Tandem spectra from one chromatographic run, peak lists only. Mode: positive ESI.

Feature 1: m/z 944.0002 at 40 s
**+++ (40-100%)** 129.9884 321.9176 378.9721 397.8177 473.1120 569.7236 597.9993 606.5566 694.9706 790.7010 868.5046 868.5632 943.9885
**++ (10-40%)** 421.9922 703.9293 759.7752 802.6270 927.0640

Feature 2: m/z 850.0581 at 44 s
**+++ (40-100%)** 808.0046
**++ (10-40%)** 199.9862 212.9104 299.9275 397.4804 449.1630 452.9461 517.8640 539.0186 543.1761 543.9554 555.7067 565.9675 655.9728 664.8313 675.3724 807.6138 808.9703

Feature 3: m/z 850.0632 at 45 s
**+++ (40-100%)** 807.9932
**++ (10-40%)** 235.9813 319.9282 366.7704 368.9769 411.9298 431.9441 440.9887 541.1138 578.9675 626.6708 655.0912 675.7810 675.9700 676.0035 786.3865 807.3819 809.0284

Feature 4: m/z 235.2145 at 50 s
**+++ (40-100%)** 148.0778 235.2148
**++ (10-40%)** 79.9126 118.9206 127.9610 134.9383 139.8936 149.0815 157.0640 160.9211 170.9261 190.0891 201.9217 216.1227 233.2012
**+ (0-10%)** 51.0560

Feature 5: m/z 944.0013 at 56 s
**+++ (40-100%)** 125.1421 354.9368 400.0912 451.4982 455.1000 474.8231 501.2188 522.8120 562.8651 570.7260 608.7492 655.7122 662.6412 690.8626 740.7491 835.0074 862.3795
**++ (10-40%)** 56.9479

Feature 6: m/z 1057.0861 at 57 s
**+++ (40-100%)** 136.0740 944.0066 944.9904
**++ (10-40%)** 116.9773 137.9885 467.4662 647.7098 695.6365 806.5500 862.3328 904.9687 931.7353 941.9146 942.0856 945.1976 946.5258 964.0389 1011.9619

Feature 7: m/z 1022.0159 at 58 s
**+++ (40-100%)** 442.8494 943.9961 945.0096
**++ (10-40%)** 251.2158 301.0692 577.8755 627.7069 684.2557 709.1026 722.0880 782.8791 797.0427 805.0246 919.9807 949.4857 950.1788 983.1410 983.9399

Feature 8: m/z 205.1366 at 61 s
**+++ (40-100%)** 130.0672 147.0683 148.0766 159.0690
**++ (10-40%)** 104.0505 115.0566 120.0431 121.0571 131.0707 131.1004 133.0507 133.0836 139.9783 146.0595 156.0727 162.0887 163.0971 174.0926

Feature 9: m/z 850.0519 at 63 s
**+++ (40-100%)** 299.9340 431.9479 564.9066 807.9926
**++ (10-40%)** 276.9896 301.2037 323.8735 327.9804 329.3551 382.8288 423.4853 432.9454 545.2228 561.7794 675.9750 675.9936 698.6684 809.0205

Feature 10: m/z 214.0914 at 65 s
**+++ (40-100%)** 120.9475 136.0745 137.0806 150.9657 154.0800 156.9729
**++ (10-40%)** 134.1371 137.9885

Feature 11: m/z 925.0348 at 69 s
**+++ (40-100%)** 922.0117
**++ (10-40%)** 789.9884 923.0084
**+ (0-10%)** 166.0332 171.0145 175.9901 185.9453 229.9204 235.9750 285.9820 321.9319 409.9808 453.9491 565.9727 675.9865 677.9783 679.0389 922.1398

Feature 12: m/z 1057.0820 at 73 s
**+++ (40-100%)** 136.0714 944.0000 945.0016
**++ (10-40%)** 116.0664 136.0954 137.0703 420.8804 533.4598 607.5319 619.1545 640.8998 696.1825 841.6401 851.5600 889.8842 945.0567 947.1259 1030.9554

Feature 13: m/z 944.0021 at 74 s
**+++ (40-100%)** 135.0006 274.1220 307.1289 320.9040 323.1648 379.9138 413.2877 433.0490 453.7508 477.8812 480.7396 480.9796 508.9703 579.7908 628.7644 642.7250 721.9809 869.6890

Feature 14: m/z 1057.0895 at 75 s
**+++ (40-100%)** 136.0720 943.9927
**++ (10-40%)** 107.9622 114.1042 225.9845 337.9419 559.4375 697.7220 725.6112 731.6498 741.7244 792.9572 873.8907 887.7540 902.0013 934.0269 943.6308 945.0015

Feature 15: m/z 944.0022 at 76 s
**+++ (40-100%)** 386.4747 460.5167 943.9898
**++ (10-40%)** 136.0758 196.0817 365.1633 385.1650 390.0041 501.7625 524.6703 531.1134 571.7867 610.6313 622.8793 762.9542 830.0171 921.9980 923.0256

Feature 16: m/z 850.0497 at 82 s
**+++ (40-100%)** 170.0371 807.9796 808.0132
**++ (10-40%)** 107.9642 343.3568 351.2791 359.9526 365.8596 366.0995 531.7557 543.9611 650.7220 675.9924 746.5891 809.0131 809.9875 810.0865 813.1426

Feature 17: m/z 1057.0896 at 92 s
**+++ (40-100%)** 136.0714 138.0774 714.6198 943.9946 944.9778
**++ (10-40%)** 133.9851 279.1935 378.8284 594.8297 662.8154 881.7748 884.6317 902.0493 943.3933 943.9296 945.0812 946.0543 949.4182

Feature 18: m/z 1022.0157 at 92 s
**+++ (40-100%)** 524.1280 943.9997
**++ (10-40%)** 528.5433 565.9622 643.0379 710.1152 796.5033 815.6190 944.9467 944.9930 945.4056 946.7156 948.7682 988.6778 1002.9661 1004.9022 1006.0002
**+ (0-10%)** 531.0079

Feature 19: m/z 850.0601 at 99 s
**+++ (40-100%)** 693.9947 808.0101
**++ (10-40%)** 244.7409 248.9120 271.0039 342.9326 388.9908 564.8030 598.8510 655.9876 671.7200 675.9875 696.9918 698.9267 789.9844 808.9620 809.0066 810.0189

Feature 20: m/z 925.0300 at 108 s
**+++ (40-100%)** 922.0082
**++ (10-40%)** 677.9785 789.9902 923.0157
**+ (0-10%)** 175.9886 229.9207 247.9022 247.9368 319.9354 321.9268 453.9517 563.9649 565.9649 566.9651 676.9821 678.9945 790.9959 921.4896

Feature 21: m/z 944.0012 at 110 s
**+++ (40-100%)** 943.9935
**++ (10-40%)** 260.2163 270.9779 395.4792 428.7859 443.4910 451.1816 480.9672 508.7780 516.8048 716.1486 723.6888 756.8708 760.9995 779.3367 823.6600 925.5803
**+ (0-10%)** 940.8409

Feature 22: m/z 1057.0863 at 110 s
**+++ (40-100%)** 943.9802
**++ (10-40%)** 114.1065 136.0733 192.9896 278.8880 524.9309 765.9213 818.6468 938.9799 943.4556 943.7858 944.9873
**+ (0-10%)** 513.4305 610.7502 763.1972 878.7526 922.0234 1012.0708

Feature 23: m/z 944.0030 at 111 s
**+++ (40-100%)** 943.9968
**++ (10-40%)** 389.4152 399.0612 442.4897 455.1472 459.0577 494.8013 561.8463 576.9005 594.7720 617.0819 674.3538 726.7705 733.0402 738.4387 782.6348 808.5869 918.5997

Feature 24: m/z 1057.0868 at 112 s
**+++ (40-100%)** 943.9924
**++ (10-40%)** 136.0695 147.0014 510.2964 559.7818 594.0733 758.7060 828.9805 875.0040 895.5761 897.9721 920.6639 922.3011 927.4581 945.0121 1006.9421 1012.0262 1019.9625

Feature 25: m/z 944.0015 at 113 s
**+++ (40-100%)** 943.9929
**++ (10-40%)** 401.2989 412.9121 418.8297 446.0934 550.8895 588.7638 657.9062 658.6927 664.0773 675.0674 695.0076 705.1077 729.6441 761.6364 831.7910 838.6876 926.9553

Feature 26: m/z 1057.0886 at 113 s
**+++ (40-100%)** 943.9920
**++ (10-40%)** 107.9706 136.0764 154.0802 204.0541 295.0940 335.1201 565.9534 656.7786 658.8357 773.7960 831.6761 915.1046 919.9516 941.5004 943.7613 945.0013 945.1375

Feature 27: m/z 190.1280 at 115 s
**+++ (40-100%)** 71.1836 114.0905
**++ (10-40%)** 82.2206
**+ (0-10%)** 156.4485

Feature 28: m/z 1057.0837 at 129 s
**+++ (40-100%)** 136.0742 943.9890
**++ (10-40%)** 114.1022 441.8156 540.9006 636.5842 766.3007 768.5668 789.9956 801.9389 944.9715 945.0214 946.7220
**+ (0-10%)** 128.9534 648.0697 744.8285 943.5893 945.9935

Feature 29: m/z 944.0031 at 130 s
**+++ (40-100%)** 172.9771 943.9927
**++ (10-40%)** 278.8942 343.1461 362.9265 379.9680 402.3794 480.7961 488.4987 533.7584 564.8024 585.8398 599.7714 644.3707 666.7201 671.0336 718.7861 826.7401

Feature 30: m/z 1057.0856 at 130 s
**+++ (40-100%)** 943.9954
**++ (10-40%)** 117.9955 136.0735 226.9519 699.7050 758.6993 851.5364 945.0008 970.5192
**+ (0-10%)** 138.1264 436.3852 684.5989 708.5882 713.0135 804.9733 943.7596 946.4763 1006.9847

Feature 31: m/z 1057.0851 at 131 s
**+++ (40-100%)** 943.9840
**++ (10-40%)** 69.8864 114.1042 135.0006 136.0754 580.8889 648.5458 692.8466 761.4432 824.8874 883.9274 918.4539 931.0367 944.0602 944.9653 945.0065 946.0359 947.1198

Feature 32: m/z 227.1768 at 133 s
**+++ (40-100%)** 114.0920
**++ (10-40%)** 56.8897 63.0873 97.0074 116.9739 120.9533 141.9798 156.9791 170.0813 174.9829
**+ (0-10%)** 96.0785 110.8475

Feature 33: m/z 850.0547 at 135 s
**+++ (40-100%)** 655.9877 808.0114
**++ (10-40%)** 362.8321 379.8442 433.9610 450.9742 474.7930 523.9324 525.1540 608.0524 665.2057 676.0291 695.9834 748.0096 809.0032
**+ (0-10%)** 451.9510 788.9445

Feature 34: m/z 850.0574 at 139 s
**+++ (40-100%)** 161.9931 555.7808 675.9536 808.0015
**++ (10-40%)** 314.8396 409.8233 583.9644 603.8188 624.6884 671.0542 704.7524 767.2094 773.3739 807.8218 809.0045 810.0634 812.9096 814.9034

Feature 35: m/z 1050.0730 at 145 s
**+++ (40-100%)** 129.0529
**++ (10-40%)** 147.0376 430.8365 433.0287 566.7631 657.9520 673.1345 694.7555 703.6970 729.0848 751.8359 789.8618 871.6279 874.6683 881.9706 944.0055 1006.0074 1024.9836

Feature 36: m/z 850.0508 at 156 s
**+++ (40-100%)** 808.0093
**++ (10-40%)** 270.0249 320.3621 435.9529 454.8493 478.1072 523.9545 528.7536 567.8052 628.9837 655.9921 657.0018 676.7892 714.8376 719.0850 758.2224 760.0211 808.9913

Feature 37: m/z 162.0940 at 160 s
**+++ (40-100%)** 118.0665 146.0600 147.0678
**++ (10-40%)** 91.0494 103.0540 117.0563 127.8843 132.0432 144.0481 145.0699 146.0280 148.0746 162.0921
**+ (0-10%)** 52.9736 144.0720 146.9047

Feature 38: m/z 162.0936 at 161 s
**+++ (40-100%)** 146.0629 147.0696
**++ (10-40%)** 72.9236 91.0561 93.0612 102.0423 103.0568 104.0607 117.0572 118.0670 128.0509 129.0439 130.0633 132.0521 134.0980 148.0750 162.0961
**+ (0-10%)** 143.0752

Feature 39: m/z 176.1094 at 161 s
**+++ (40-100%)** 146.0635 160.0769
**++ (10-40%)** 76.0671 115.0545 132.0821 144.0434 147.0664 161.0802 162.0820
**+ (0-10%)** 46.0552 159.8422

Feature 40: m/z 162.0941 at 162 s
**+++ (40-100%)** 146.0607 147.0691
**++ (10-40%)** 103.0567 117.0579 118.0656 162.0918
**+ (0-10%)** 93.9966 104.0505 115.0570 119.0744 121.0639 128.0510 131.0548 132.0497 134.0957 144.0840 145.0885 148.0727

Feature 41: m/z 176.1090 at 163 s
**+++ (40-100%)** 146.0578 160.0763 161.0835
**++ (10-40%)** 50.0330 89.9938 115.0566 118.0670 132.0432 132.0808 135.0631 136.9851 137.0180 144.0482 148.1546 155.8366 159.0682 159.8271 162.0903

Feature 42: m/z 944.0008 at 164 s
**+++ (40-100%)** 257.9542 335.9471 368.4566 489.4846 724.8820 771.0179 943.9921
**++ (10-40%)** 274.2834 294.9397 382.0036 408.7724 455.8559 558.1012 644.9215 722.9489 760.0486 875.9626 902.9696

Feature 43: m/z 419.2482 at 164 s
**+++ (40-100%)** 160.1089 172.0792 215.1172 362.1872 363.1908
**++ (10-40%)** 68.0271 160.0769 166.0328 174.0906 175.0907 217.1324 287.2790 290.2959 315.1364 319.1522 343.1461 363.0440 389.2025

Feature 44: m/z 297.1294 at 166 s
**+++ (40-100%)** 160.0743 161.0815
**++ (10-40%)** 47.0465 62.9340 93.0726 132.0866 144.0815 146.0616 146.0977 157.0887 162.0889 175.0996 176.1009 186.0874 187.0948 240.0690 266.0822 266.2542

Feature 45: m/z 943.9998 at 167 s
**+++ (40-100%)** 156.9417 227.0931 287.7450 304.9148 368.8697 379.7861 430.0188 454.8838 508.8719 515.8954 565.9484 576.8143 611.3599 631.8629 657.0281 901.9661
**++ (10-40%)** 500.9473 585.8164

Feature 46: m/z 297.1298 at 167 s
**+++ (40-100%)** 161.0849
**++ (10-40%)** 160.0757 162.0856 187.1036 240.0662
**+ (0-10%)** 82.0384 119.0639 132.0797 144.0374 148.0262 151.0001 158.0932 175.1034 188.1033 189.1545 241.0851 254.0884 266.0811

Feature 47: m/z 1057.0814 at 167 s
**+++ (40-100%)** 136.0758 943.9781 945.0120
**++ (10-40%)** 378.0001 598.6953 613.7490 743.6722 758.6728 769.8973 782.6401 789.9287 853.4957 873.6972 908.8112 914.7067 943.8524 944.0726 945.9937

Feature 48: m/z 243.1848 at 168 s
**+++ (40-100%)** 102.0922
**++ (10-40%)** 123.1153 128.1085
**+ (0-10%)** 93.0439 95.0861 96.0946 101.9398 103.0984 122.8351 124.1251 128.9580 129.1208 141.1250 148.1788 156.1399 168.0809 184.1685 213.1136

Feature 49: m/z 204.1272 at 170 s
**+++ (40-100%)** 119.0337 136.0631 137.0643 173.0748 174.0952
**++ (10-40%)** 104.9599 147.0615 148.0794 159.0761 159.1108 161.0721 161.0905 170.0605 172.0675 175.0724 175.0987 191.0615 198.7635

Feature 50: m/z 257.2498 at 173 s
**+++ (40-100%)** 102.0918 143.0960 202.1073
**++ (10-40%)** 92.9690 99.0231 111.1180 121.0680 123.1198 125.0130 126.0835 126.9700 145.0511 158.9929 162.9802 170.9650 193.1360 208.9244 228.1217

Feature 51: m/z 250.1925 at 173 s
**+++ (40-100%)** 102.0912 116.1059 123.1164
**++ (10-40%)** 69.0785 95.0726 124.1264 128.1096 161.0902 167.9106 177.0690 189.0806 198.1917 198.9489 202.1008 234.9428

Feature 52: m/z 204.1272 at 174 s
**+++ (40-100%)** 136.0617
**++ (10-40%)** 119.0351 120.0409 137.0624
**+ (0-10%)** 44.9530 89.0654 94.0449 97.9880 110.0526 117.8940 132.8976 134.9729 136.0897 136.1478 173.0689

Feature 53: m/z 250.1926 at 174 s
**+++ (40-100%)** 102.0910 117.1123 123.1176 145.0508
**++ (10-40%)** 82.0167 95.0870 116.0664 116.1086 120.0567 121.0658 121.0987 122.0522 130.9978 133.0813 136.0712 146.0569 181.9702 226.1193

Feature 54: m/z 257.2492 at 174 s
**+++ (40-100%)** 102.0935 145.0526
**++ (10-40%)** 99.9482 100.9495 106.9142 107.0501 108.0946 119.9537 123.1165 128.1050 149.0085 162.0769 169.1019 179.0049 188.0911 203.1111 204.9419 212.1442

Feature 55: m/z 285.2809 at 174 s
**+++ (40-100%)** 110.1027 135.1163 145.0453 146.0520 153.9738 171.0925 172.0858 202.1062 216.9426
**++ (10-40%)** 93.0727 114.9797 184.9706 198.0347 199.1089 200.9301 206.0889 225.0491 268.9730

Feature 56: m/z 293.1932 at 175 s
**+++ (40-100%)** 102.0933 145.0488 202.1080
**++ (10-40%)** 63.9995 99.0473 102.0323 105.0946 123.1183 128.1091 130.0610 148.0723 162.0668 174.0548 175.0014 184.1045 224.8731 228.1170 261.9044

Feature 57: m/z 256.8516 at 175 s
**+++ (40-100%)** 102.0927 123.1168
**++ (10-40%)** 95.0823 101.0335 103.0939 124.1175 125.0954 128.1049 139.9053 144.0661 145.0488 163.0819 175.1015 184.1001 195.9119 202.1098 206.0918 228.1110

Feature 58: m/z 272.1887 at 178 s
**+++ (40-100%)** 102.0926 145.0474 201.0456
**++ (10-40%)** 86.9054 123.1199 124.1201 140.0231 140.1456 146.0545 146.1146 154.0776 166.0743 173.0477 176.1063 183.0346 209.1057 217.9346 243.0594

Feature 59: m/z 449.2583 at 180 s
**+++ (40-100%)** 217.1361 245.1274
**++ (10-40%)** 132.0821 137.1156 158.0982 160.1153 174.0206 204.1051 260.7557 280.9589 294.9502 323.2329 341.2364 351.0107 359.2394 366.2710 411.0252 435.2097

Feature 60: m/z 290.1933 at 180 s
**+++ (40-100%)** 99.0429 101.0215 102.0913 128.1050 140.1455 143.0942 145.0515 162.0743 171.0535 202.1027 203.1026 228.1169 238.9315
**++ (10-40%)** 95.0822 102.9248 180.9781 186.0251 246.9096

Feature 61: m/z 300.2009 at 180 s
**+++ (40-100%)** 102.0937 116.1066 143.0930 145.0501 202.1086
**++ (10-40%)** 99.0476 115.0694 126.0544 128.1040 128.8811 169.0979 176.0930 182.9703 201.9159 216.1232 225.0312 245.1208 245.1514

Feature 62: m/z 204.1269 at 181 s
**+++ (40-100%)** 119.0354 136.0624
**++ (10-40%)** 99.9740 100.0676 109.0505 117.9848 118.0713 120.0341 130.1654 132.0478 137.0713 146.0655 173.0637
**+ (0-10%)** 94.0487 130.0633 135.9528 148.0771 198.0824

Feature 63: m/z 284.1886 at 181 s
**+++ (40-100%)** 145.0508 202.1084
**++ (10-40%)** 99.0462 100.0477 101.0282 102.0894 123.1163 143.0913 156.1075 180.0823 207.0987 228.1253
**+ (0-10%)** 76.8921 110.0944 125.0219 128.1075 146.0521 167.0683

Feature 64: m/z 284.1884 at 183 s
**+++ (40-100%)** 145.0492 202.1092
**++ (10-40%)** 45.9364 56.9059 92.9863 101.0265 116.0686 121.1008 123.1158 143.0927 146.0542 170.0501 199.0415 202.0544 212.1094 225.0629 228.1244 240.0865

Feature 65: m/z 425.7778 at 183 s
**+++ (40-100%)** 143.0941 202.1059 284.6878
**++ (10-40%)** 116.9989 120.0845 145.0505 166.1742 168.0756 185.1330 203.1050 228.1252 245.1418 256.8878 297.6909 304.2026 310.1500 324.2234 418.0394

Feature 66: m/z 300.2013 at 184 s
**+++ (40-100%)** 102.0919 123.1175 159.0652 202.1061 216.1207
**++ (10-40%)** 76.1001 88.0278 94.9387 99.0467 115.0418 115.0694 124.1179 126.0611 128.1061 134.1003 150.0185 159.0481 200.9893

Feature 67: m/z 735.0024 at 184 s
**+++ (40-100%)** 377.9985 379.9902
**++ (10-40%)** 202.9920 265.1741 277.7323 312.0211 318.0405 336.0131 378.0426 378.9936 380.9945 381.9962 395.9421 397.9882 424.9696 436.8889 566.3839 643.8813

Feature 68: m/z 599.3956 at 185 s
**+++ (40-100%)** 102.0842 160.0713 202.1083 216.1171 224.0262 239.1346 279.0473 298.2078 313.9542 325.2255 356.8819 448.2858 467.3545 597.1573
**++ (10-40%)** 385.2545 417.2423 508.0864 559.7015

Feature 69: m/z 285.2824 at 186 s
**+++ (40-100%)** 145.0539 198.0393 202.1131 203.1142
**++ (10-40%)** 92.0407 99.0450 115.0354 130.0702 143.0987 144.0985 162.0391 186.0524 199.0417 212.1416 240.0868 245.1492
**+ (0-10%)** 198.2507 203.1624

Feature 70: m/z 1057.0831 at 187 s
**+++ (40-100%)** 136.0736 184.1704 196.1071 303.0931 460.6540 668.0169 943.9685 944.9977
**++ (10-40%)** 107.9685 241.0808 344.2278 450.6618 471.7927 644.9579 734.4905 759.8413 841.4218 1053.1346

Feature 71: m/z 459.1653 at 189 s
**+++ (40-100%)** 197.1078 279.0570 281.0555 289.0558
**++ (10-40%)** 148.9625 183.0808 198.1049 210.9286 216.1351 224.1247 246.1348 262.0656 280.0577 289.0257 290.0493 291.0417 324.0388 357.2055

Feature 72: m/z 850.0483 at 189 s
**+++ (40-100%)** 133.9898 250.1289 305.1409 388.8852 420.8891 807.9930 808.0777 808.9910
**++ (10-40%)** 233.9738 348.9706 501.2059 505.7163 556.7394 675.9896 696.2306 728.7948 764.1210 768.4515

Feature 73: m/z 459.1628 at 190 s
**+++ (40-100%)** 279.0558 291.0491
**++ (10-40%)** 95.0881 123.1169 134.9406 167.9931 178.0795 197.1069 216.1277 246.1332 247.1279 277.0396 281.0547 289.0540 290.0542 306.2090 317.0333 459.1664

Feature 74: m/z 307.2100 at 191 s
**+++ (40-100%)** 116.1070 123.1171 129.0732
**++ (10-40%)** 67.0297 102.0893 115.0386 124.1177 136.8197 145.0508 146.0953 159.0710 174.1308 184.0945 184.1350 200.1492 216.1184 235.0280 292.1878

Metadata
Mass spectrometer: maXis
Run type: standard
Extract: methanol
Dose: 10 µM
Title: NIH Pharmacologically Active Library
